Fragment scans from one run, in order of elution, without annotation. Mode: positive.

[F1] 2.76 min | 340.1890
mass_to_charge = np.array([86.102, 110.073, 119.064, 120.084, 121.080, 130.091, 141.108, 147.060, 147.097, 148.064, 162.058, 163.090, 177.058, 200.143, 278.151, 282.031, 322.180, 340.188])
ab = np.array([73, 62, 92, 62, 303, 48, 51, 999, 58, 57, 102, 66, 46, 78, 48, 67, 210, 87])

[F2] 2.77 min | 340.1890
mass_to_charge = np.array([86.102, 110.075, 119.066, 120.085, 121.081, 130.092, 136.080, 147.059, 147.095, 148.064, 155.121, 162.059, 163.090, 181.101, 200.142, 282.031, 322.178, 340.190])
ab = np.array([165, 126, 77, 102, 350, 56, 101, 999, 70, 76, 106, 133, 70, 72, 83, 91, 193, 88])

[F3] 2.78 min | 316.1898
mass_to_charge = np.array([70.071, 72.087, 84.086, 86.101, 110.076, 116.075, 120.084, 129.107, 130.091, 136.081, 147.115, 162.058, 171.152, 173.132, 199.186, 203.144, 271.184, 277.132])
ab = np.array([122, 103, 149, 999, 398, 506, 176, 188, 117, 95, 125, 161, 99, 761, 102, 172, 97, 155])

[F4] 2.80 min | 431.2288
mass_to_charge = np.array([70.071, 72.087, 86.102, 102.060, 110.075, 120.085, 129.107, 130.090, 136.079, 147.116, 156.081, 163.044, 212.107, 219.152, 229.158, 269.126, 275.173, 323.135])
ab = np.array([232, 185, 236, 174, 231, 999, 232, 158, 281, 269, 144, 140, 198, 291, 365, 224, 220, 149])

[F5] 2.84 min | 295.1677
mass_to_charge = np.array([84.086, 86.102, 91.060, 110.076, 119.054, 120.049, 120.085, 129.106, 130.092, 136.080, 137.084, 147.119, 150.082, 162.053, 206.122, 252.048, 278.175, 295.168])
ab = np.array([172, 148, 204, 113, 183, 242, 133, 112, 110, 999, 64, 118, 57, 57, 142, 67, 63, 98])

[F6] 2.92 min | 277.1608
mass_to_charge = np.array([70.072, 84.086, 86.103, 110.076, 118.073, 120.085, 129.107, 130.070, 136.080, 146.067, 155.121, 191.038, 198.936, 216.948, 234.957, 235.955, 252.964, 277.159])
ab = np.array([193, 309, 139, 280, 727, 352, 130, 95, 210, 93, 94, 196, 106, 192, 999, 193, 245, 116])

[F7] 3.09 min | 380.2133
mass_to_charge = np.array([70.072, 86.102, 110.076, 120.086, 130.092, 136.080, 146.065, 147.118, 153.106, 157.102, 173.132, 178.137, 185.095, 223.112, 223.160, 251.155, 278.157, 336.195])
ab = np.array([196, 294, 999, 330, 150, 516, 240, 138, 111, 119, 303, 324, 128, 256, 465, 168, 112, 325])

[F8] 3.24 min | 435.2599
mass_to_charge = np.array([70.071, 72.087, 86.102, 120.085, 129.108, 130.091, 141.106, 147.117, 159.096, 185.169, 199.111, 204.138, 215.142, 227.106, 301.153, 318.180, 329.184, 431.261])
ab = np.array([315, 367, 999, 493, 324, 347, 293, 327, 368, 864, 827, 559, 308, 881, 397, 557, 396, 254])

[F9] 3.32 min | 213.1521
mass_to_charge = np.array([77.045, 79.061, 83.056, 91.060, 93.075, 95.053, 97.070, 105.049, 105.075, 107.090, 131.089, 133.106, 135.121, 136.124, 139.079, 149.136, 159.121, 177.133])
ab = np.array([44, 138, 50, 85, 339, 40, 75, 57, 56, 172, 35, 103, 999, 60, 28, 53, 31, 31])

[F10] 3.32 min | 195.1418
mass_to_charge = np.array([79.060, 81.076, 83.056, 91.059, 93.075, 105.049, 105.075, 107.053, 107.092, 133.105, 135.046, 135.121, 136.122, 147.068])
ab = np.array([261, 78, 95, 117, 304, 96, 90, 59, 179, 73, 105, 999, 88, 59])

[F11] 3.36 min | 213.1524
mass_to_charge = np.array([77.043, 79.059, 84.967, 91.060, 93.076, 95.094, 105.052, 105.076, 106.073, 107.054, 107.089, 109.107, 123.049, 133.105, 135.122, 136.122, 149.136, 185.981])
ab = np.array([52, 52, 69, 97, 326, 55, 77, 70, 53, 68, 206, 67, 109, 177, 999, 60, 81, 54])

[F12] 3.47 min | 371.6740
mass_to_charge = np.array([70.071, 86.102, 110.076, 111.060, 120.085, 132.106, 142.037, 153.070, 170.097, 171.028, 181.064, 197.131, 215.142, 217.137, 218.141, 232.078, 243.138, 245.131])
ab = np.array([191, 423, 999, 122, 354, 128, 130, 542, 141, 114, 169, 140, 94, 763, 124, 103, 120, 352])

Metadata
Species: Mus musculus
Instrument: impact
This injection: latitude and longitude as deposited: 32.84 N, 117.26 W; health: healthy; infection phase: pre; time: day 0 post-infection; material: feces; extract: 50% methanol; method: LC-MS C18 positive ESI, maXis Impact; treatment: uninfected control
